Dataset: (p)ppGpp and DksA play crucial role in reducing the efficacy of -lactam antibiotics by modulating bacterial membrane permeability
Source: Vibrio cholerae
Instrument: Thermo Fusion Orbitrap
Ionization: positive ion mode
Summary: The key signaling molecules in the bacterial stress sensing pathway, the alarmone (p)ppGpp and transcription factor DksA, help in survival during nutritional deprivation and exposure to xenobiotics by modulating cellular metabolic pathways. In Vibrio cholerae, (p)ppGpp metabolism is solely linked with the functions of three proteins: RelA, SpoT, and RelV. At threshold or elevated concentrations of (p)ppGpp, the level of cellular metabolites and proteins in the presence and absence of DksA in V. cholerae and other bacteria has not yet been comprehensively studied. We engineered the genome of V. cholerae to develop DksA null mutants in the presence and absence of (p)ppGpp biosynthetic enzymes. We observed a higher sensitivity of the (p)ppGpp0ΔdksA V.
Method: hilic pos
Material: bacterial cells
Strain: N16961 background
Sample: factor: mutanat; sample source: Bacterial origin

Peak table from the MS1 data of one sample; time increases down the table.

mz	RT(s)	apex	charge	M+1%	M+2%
84.0809	515	1.8e4	-	-	-
99.0918	516	7.8e3	-	-	-
112.0870	516	6.2e3	-	-	-
129.1023	516	5.7e3	-	-	-
235.1904	516	4.9e3	-	-	-
288.2251	516	4.7e3	-	-	-
469.2770	516	4.2e3	-	-	-
130.0976	518	3.6e4	-	-	-
127.0979	518	1.5e4	-	-	-
248.7814	518	6.0e3	-	-	-
127.0633	518	5.1e3	-	-	-
70.0653	520	1.2e4	-	-	-
156.0768	520	1.1e4	-	-	-
276.2533	520	9.1e3	-	-	-
248.1856	520	5.6e3	-	-	-
668.5917	520	4.4e3	-	-	-
101.0711	520	4.2e3	-	-	-
440.6576	522	4.5e3	-	-	-
446.6788	522	4.4e3	-	-	-
222.1125	524	6.7e3	-	-	-
288.7820	524	5.9e3	-	-	-
592.6616	524	4.6e3	-	-	-
174.8960	525	1.9e4	-	-	-
203.0855	525	9.4e3	-	-	-
102.0551	525	4.3e3	-	-	-
212.8518	527	2.3e4	-	-	-
350.3266	527	1.8e4	-	-	-
382.6989	527	1.3e4	-	-	-
306.7872	527	5.0e3	-	-	-
568.6351	527	4.7e3	-	-	-
98.0714	527	4.7e3	-	-	-
300.8117	527	4.6e3	-	-	-
215.1642	527	4.5e3	-	-	-
494.6056	527	4.5e3	-	-	-
312.9022	529	5.0e3	-	-	-
148.0605	529	4.7e3	-	-	-
286.7845	531	8.6e3	-	-	-
132.1020	531	8.5e3	-	-	-
172.8514	531	8.0e3	-	-	-
484.6528	531	6.5e3	-	-	-
408.7410	531	5.1e3	-	-	-
115.0503	531	4.9e3	-	-	-
116.0529	532	6.3e3	-	-	-
296.9280	532	5.2e3	-	-	-
179.1278	532	5.0e3	-	-	-
684.5657	532	4.3e3	-	-	-
596.7033	534	4.9e3	-	-	-
472.5766	534	4.7e3	-	-	-
408.7229	536	7.6e3	-	-	-
534.5591	536	5.3e3	-	-	-
658.5416	536	5.0e3	-	-	-
274.2741	536	4.7e3	-	-	-
520.6293	536	4.3e3	-	-	-
372.7462	538	1.0e4	-	-	-
546.6533	538	6.6e3	-	-	-
158.0965	538	6.3e3	-	-	-
211.1733	541	4.2e3	-	-	-
293.2879	543	4.2e4	-	-	-
98.9190	543	7.5e3	-	-	-
434.6419	543	4.6e3	-	-	-
145.1336	543	4.3e3	-	-	-
418.6756	543	4.2e3	-	-	-
195.1227	545	7.8e3	-	-	-
136.0758	545	6.2e3	-	-	-
243.2319	545	5.2e3	-	-	-
534.7025	545	4.9e3	-	-	-
207.1744	545	4.7e3	-	-	-
143.0816	545	4.2e3	-	-	-
320.3160	547	4.6e3	-	-	-
315.2121	547	4.4e3	-	-	-
218.0337	547	4.4e3	-	-	-
436.6472	548	5.1e3	-	-	-
454.6051	548	4.6e3	-	-	-
536.6033	548	4.5e3	-	-	-
610.6331	548	4.4e3	-	-	-
236.1574	548	4.3e3	-	-	-
227.2006	548	4.2e3	-	-	-
322.2952	550	2.8e4	-	-	-
386.6940	550	7.0e3	-	-	-
200.1838	550	5.2e3	-	-	-
474.6033	552	5.1e3	-	-	-
598.7011	552	4.4e3	-	-	-
374.7439	554	5.9e3	-	-	-
223.0965	554	5.2e3	-	-	-
274.2741	554	5.2e3	-	-	-
124.0244	554	5.0e3	-	-	-
297.2285	554	4.4e3	-	-	-
227.2230	554	4.2e3	-	-	-
294.2915	554	4.2e3	-	-	-
333.3000	555	3.1e4	-	-	-
215.1642	555	4.6e3	-	-	-
289.1412	559	7.1e3	-	-	-
125.1074	559	5.8e3	-	-	-
170.8593	559	4.4e3	-	-	-
203.0855	561	1.2e4	-	-	-
203.0811	561	1.0e4	-	-	-
191.1040	561	5.0e3	-	-	-
684.5655	561	4.6e3	-	-	-
582.6117	561	4.3e3	-	-	-
370.7199	561	4.2e3	-	-	-
250.2013	562	4.3e4	-	-	-
189.1791	562	1.2e4	-	-	-
588.6515	562	4.6e3	-	-	-
308.2432	564	3.1e4	-	-	-
304.2483	564	2.9e4	-	-	-
432.2382	564	1.9e4	-	-	-
473.2648	564	1.1e4	-	-	-
263.2493	564	8.2e3	-	-	-
558.5855	564	5.5e3	-	-	-
236.8315	564	5.1e3	-	-	-
434.3127	564	4.9e3	-	-	-
113.0710	564	4.8e3	-	-	-
446.6789	564	4.4e3	-	-	-
279.2723	566	4.5e4	-	-	-
181.0285	566	4.4e4	-	-	-
289.2737	566	3.0e4	-	-	-
195.1227	566	8.9e3	-	-	-
270.8286	566	6.6e3	-	-	-
235.1904	566	4.9e3	-	-	-
139.9148	568	6.9e3	-	-	-
484.5560	568	5.8e3	-	-	-
101.1075	568	4.5e3	-	-	-
209.1536	568	4.3e3	-	-	-
458.6290	570	7.9e3	-	-	-
366.7307	570	7.2e3	-	-	-
143.1067	570	4.9e3	-	-	-
392.6516	570	4.2e3	-	-	-
186.1601	571	1.2e4	-	-	-
347.3157	571	4.4e3	-	-	-
176.0230	571	4.4e3	-	-	-
320.2796	571	4.3e3	-	-	-
195.1226	573	6.6e3	-	-	-
255.2319	573	5.2e3	-	-	-
364.3423	573	4.5e3	-	-	-
167.0485	573	4.3e3	-	-	-
185.1536	575	4.7e3	-	-	-
560.5828	575	4.4e3	-	-	-
127.0867	577	5.3e3	-	-	-
608.6355	578	5.2e3	-	-	-
203.0855	580	1.0e4	-	-	-
468.5819	580	6.1e3	-	-	-
428.0367	580	4.4e3	-	-	-
207.1744	580	4.3e3	-	-	-
275.3141	582	3.3e4	-	-	-
203.0811	584	8.1e3	-	-	-
195.1226	584	7.4e3	-	-	-
169.0374	584	6.0e3	-	-	-
544.6559	584	5.0e3	-	-	-
620.5860	584	4.4e3	-	-	-
312.8083	584	4.3e3	-	-	-
115.0867	586	6.7e3	-	-	-
360.7170	586	6.6e3	-	-	-
568.6352	586	4.8e3	-	-	-
102.0551	586	4.7e3	-	-	-
134.0812	586	4.2e3	-	-	-
320.3160	587	4.6e3	-	-	-
139.0503	589	8.3e3	-	-	-
364.7331	593	9.3e3	-	-	-
167.1067	593	4.7e3	-	-	-
448.6762	593	4.3e3	-	-	-
420.6730	594	5.3e3	-	-	-
255.2319	594	4.4e3	-	-	-
332.8110	596	6.7e3	-	-	-
204.2264	596	4.4e3	-	-	-
268.8314	598	8.4e3	-	-	-
562.6273	598	5.4e3	-	-	-
542.6115	598	4.3e3	-	-	-
142.1227	598	4.2e3	-	-	-
538.1626	600	5.4e3	-	-	-
287.7799	600	4.8e3	-	-	-
684.5653	601	5.2e3	-	-	-
610.6329	601	5.1e3	-	-	-
215.1642	601	4.4e3	-	-	-
71.0857	603	1.5e4	-	-	-
324.7115	603	5.3e3	-	-	-
584.6092	605	6.6e3	-	-	-
388.7201	605	6.4e3	-	-	-
390.7177	605	5.4e3	-	-	-
75.0554	605	5.0e3	-	-	-
446.6787	607	5.2e3	-	-	-
408.7410	610	6.1e3	-	-	-
460.6265	610	5.8e3	-	-	-
235.1904	610	5.8e3	-	-	-
200.8939	610	5.1e3	-	-	-
398.6440	610	4.7e3	-	-	-
412.7649	610	4.2e3	-	-	-
450.7205	612	5.7e3	-	-	-
520.6293	612	5.6e3	-	-	-
213.8472	612	4.4e3	-	-	-
248.1856	614	4.4e3	-	-	-
374.6860	616	7.2e3	-	-	-
406.7435	616	5.1e3	-	-	-
456.6315	616	4.4e3	-	-	-
470.5793	617	6.5e3	-	-	-
450.6163	617	5.0e3	-	-	-
560.6298	617	5.0e3	-	-	-
175.1329	619	9.2e3	-	-	-
474.6031	619	4.4e3	-	-	-
263.2493	621	1.0e4	-	-	-
394.3469	621	6.0e3	-	-	-
167.0485	621	4.5e3	-	-	-
252.8628	621	4.3e3	-	-	-
84.0809	623	5.1e3	-	-	-
134.0635	623	4.7e3	-	-	-
276.2533	625	6.8e3	-	-	-
304.7480	625	6.5e3	-	-	-
588.6513	625	5.1e3	-	-	-
392.6517	625	5.1e3	-	-	-
534.5590	625	4.7e3	-	-	-
223.0965	625	4.4e3	-	-	-
122.0813	626	4.7e4	-	-	-
115.0948	626	4.5e4	-	-	-
204.2264	626	4.5e3	-	-	-
382.7051	626	4.5e3	-	-	-
384.6964	628	1.4e4	-	-	-
195.1226	628	6.8e3	-	-	-
137.0459	628	5.9e3	-	-	-
392.2878	628	5.6e3	-	-	-
232.8418	630	1.0e4	-	-	-
167.1067	632	5.5e3	-	-	-
492.7051	632	4.4e3	-	-	-
400.6705	633	1.4e4	-	-	-
378.6809	633	5.4e3	-	-	-
351.3300	633	5.3e3	-	-	-
374.7438	633	5.1e3	-	-	-
436.6471	633	4.6e3	-	-	-
141.1638	637	1.9e4	-	-	-
355.0115	637	4.6e3	-	-	-
568.6350	637	4.6e3	-	-	-
306.2640	639	6.3e3	-	-	-
150.0267	639	4.7e3	-	-	-
347.3157	640	5.0e3	-	-	-
251.2047	642	8.0e3	-	-	-
484.5560	642	6.1e3	-	-	-
474.6029	642	5.1e3	-	-	-
214.8500	642	4.4e3	-	-	-
306.7744	644	1.4e4	-	-	-
227.1755	644	5.5e3	-	-	-
500.6269	646	4.9e3	-	-	-
544.6559	646	4.7e3	-	-	-
139.1118	648	3.8e4	-	-	-
334.7903	648	7.1e3	-	-	-
320.3160	648	4.7e3	-	-	-
141.0053	648	4.6e3	-	-	-
524.6532	648	4.4e3	-	-	-
608.6355	649	4.7e3	-	-	-
282.8397	651	5.8e3	-	-	-
216.1707	653	5.9e3	-	-	-
434.7466	653	5.8e3	-	-	-
252.8627	653	4.8e3	-	-	-
157.1700	655	3.7e4	1	11	-
203.0811	655	9.3e3	-	-	-
376.6834	655	8.8e3	-	-	-
246.7897	655	5.2e3	-	-	-
203.0855	656	9.0e3	-	-	-
508.6792	656	6.3e3	-	-	-
116.0529	656	5.3e3	-	-	-
532.5619	656	5.1e3	-	-	-
536.6035	656	4.3e3	-	-	-
442.6548	656	4.2e3	-	-	-
195.1227	658	9.2e3	-	-	-
421.3223	658	4.9e3	-	-	-
538.1626	658	4.7e3	-	-	-
231.1592	660	4.5e3	-	-	-
269.2476	660	4.4e3	-	-	-
390.7177	662	4.8e3	-	-	-
382.7050	662	4.6e3	-	-	-
312.7616	662	4.4e3	-	-	-
450.6161	662	4.4e3	-	-	-
378.6751	664	5.6e3	-	-	-
102.0551	664	4.2e3	-	-	-
526.6508	665	4.3e3	-	-	-
263.2490	667	7.6e3	-	-	-
452.7182	667	4.8e3	-	-	-
169.1223	669	4.4e3	-	-	-
178.8735	671	3.2e4	-	-	-
255.2431	671	6.3e3	-	-	-
684.5656	671	4.6e3	-	-	-
362.7145	672	7.4e3	-	-	-
137.1074	672	4.6e3	-	-	-
276.2533	674	8.6e3	-	-	-
586.6536	674	5.1e3	-	-	-
150.0267	674	4.8e3	-	-	-
209.1536	674	4.8e3	-	-	-
195.1222	676	5.8e3	-	-	-
120.9663	676	4.6e3	-	-	-
308.7665	678	1.7e4	-	-	-
328.7356	678	5.8e3	-	-	-
468.5819	678	5.5e3	-	-	-
294.7899	678	4.7e3	-	-	-
534.5590	678	4.5e3	-	-	-
314.7876	679	8.9e3	-	-	-
380.7070	679	7.3e3	-	-	-
227.2006	679	4.9e3	-	-	-
179.1278	679	4.7e3	-	-	-
469.2771	681	6.1e3	-	-	-
510.6768	681	6.1e3	-	-	-
239.1489	683	4.5e3	-	-	-
274.2458	685	5.9e3	-	-	-
420.6731	685	5.2e3	-	-	-
314.2691	685	4.9e3	-	-	-
484.2542	685	4.3e3	-	-	-
108.0809	685	4.3e3	-	-	-
219.1744	685	4.2e3	-	-	-
176.0932	687	5.9e3	-	-	-
153.0910	687	5.1e3	-	-	-
345.0871	687	4.5e3	-	-	-
141.0053	687	4.4e3	-	-	-
229.1435	687	4.3e3	-	-	-
310.8201	688	5.0e3	-	-	-
191.1040	688	4.8e3	-	-	-
207.1744	688	4.6e3	-	-	-
294.2915	688	4.3e3	-	-	-
596.7035	690	5.5e3	-	-	-
215.1642	690	5.1e3	-	-	-
169.0374	690	4.4e3	-	-	-
101.0711	690	4.3e3	-	-	-
143.1067	690	4.3e3	-	-	-
610.6331	692	5.5e3	-	-	-
372.3191	692	5.4e3	-	-	-
564.6247	692	4.2e3	-	-	-
482.6555	694	5.2e3	-	-	-
315.2122	694	4.9e3	-	-	-
611.1848	695	5.3e3	-	-	-
134.0635	697	5.5e3	-	-	-
442.6550	697	4.2e3	-	-	-
572.6771	699	6.0e3	-	-	-
586.6534	699	4.7e3	-	-	-
234.2428	699	4.3e3	-	-	-
263.2494	701	9.5e3	-	-	-
169.1223	701	5.1e3	-	-	-
152.1282	701	4.8e3	-	-	-
102.0551	701	4.3e3	-	-	-
414.6180	701	4.3e3	-	-	-
188.8253	702	1.0e4	-	-	-
570.6797	704	6.8e3	-	-	-
486.5532	704	5.8e3	-	-	-
87.0442	704	4.3e3	-	-	-
223.0965	706	6.2e3	-	-	-
376.7880	706	5.2e3	-	-	-
218.8600	706	5.1e3	-	-	-
685.2036	706	4.6e3	-	-	-
94.9297	708	4.4e4	-	-	-
450.6161	708	5.1e3	-	-	-
203.0855	710	1.2e4	-	-	-
195.1227	710	9.9e3	-	-	-
292.2200	710	9.4e3	-	-	-
290.2771	710	7.3e3	-	-	-
167.1067	710	4.8e3	-	-	-
408.6261	711	5.4e3	-	-	-
219.1744	713	5.2e3	-	-	-
406.7435	715	6.3e3	-	-	-
248.2302	715	5.6e3	-	-	-
424.6968	717	6.4e3	-	-	-
392.2878	717	4.8e3	-	-	-
96.9279	718	9.5e3	-	-	-
508.6792	720	4.7e3	-	-	-
153.0910	720	4.7e3	-	-	-
345.0871	722	4.5e3	-	-	-
97.1013	722	4.4e3	-	-	-
235.1904	722	4.3e3	-	-	-
203.0811	724	9.7e3	-	-	-
308.7720	724	7.7e3	-	-	-
558.5855	724	5.8e3	-	-	-
472.5765	724	5.6e3	-	-	-
520.6296	724	4.7e3	-	-	-
209.1536	724	4.7e3	-	-	-
364.3423	724	4.3e3	-	-	-
326.8515	726	4.5e3	-	-	-
324.7114	726	4.3e3	-	-	-
115.0503	726	4.2e3	-	-	-
510.6768	727	5.0e3	-	-	-
402.6680	729	7.4e3	-	-	-
421.3223	729	5.0e3	-	-	-
146.1652	731	9.6e3	-	-	-
250.8079	733	1.5e4	-	-	-
218.9432	733	4.4e3	-	-	-
74.0966	735	3.2e4	-	-	-
340.6856	735	5.4e3	-	-	-
207.1744	735	5.1e3	-	-	-
351.3300	735	4.9e3	-	-	-
548.6510	735	4.6e3	-	-	-
588.6512	735	4.5e3	-	-	-
86.0966	735	4.3e3	-	-	-
456.6319	736	5.2e3	-	-	-
378.6751	736	4.5e3	-	-	-
306.2720	738	4.6e3	-	-	-
175.1329	742	1.0e4	-	-	-
538.1629	742	4.9e3	-	-	-
303.2896	742	4.2e3	-	-	-
139.1482	743	1.3e4	-	-	-
216.1707	743	4.7e3	-	-	-
252.8627	743	4.5e3	-	-	-
390.6600	745	4.3e3	-	-	-
139.1118	747	4.4e4	-	-	-
310.8203	747	5.1e3	-	-	-
289.2374	749	1.0e4	-	-	-
195.1227	749	8.9e3	-	-	-
282.2792	751	6.3e3	-	-	-
268.1040	751	6.2e3	-	-	-
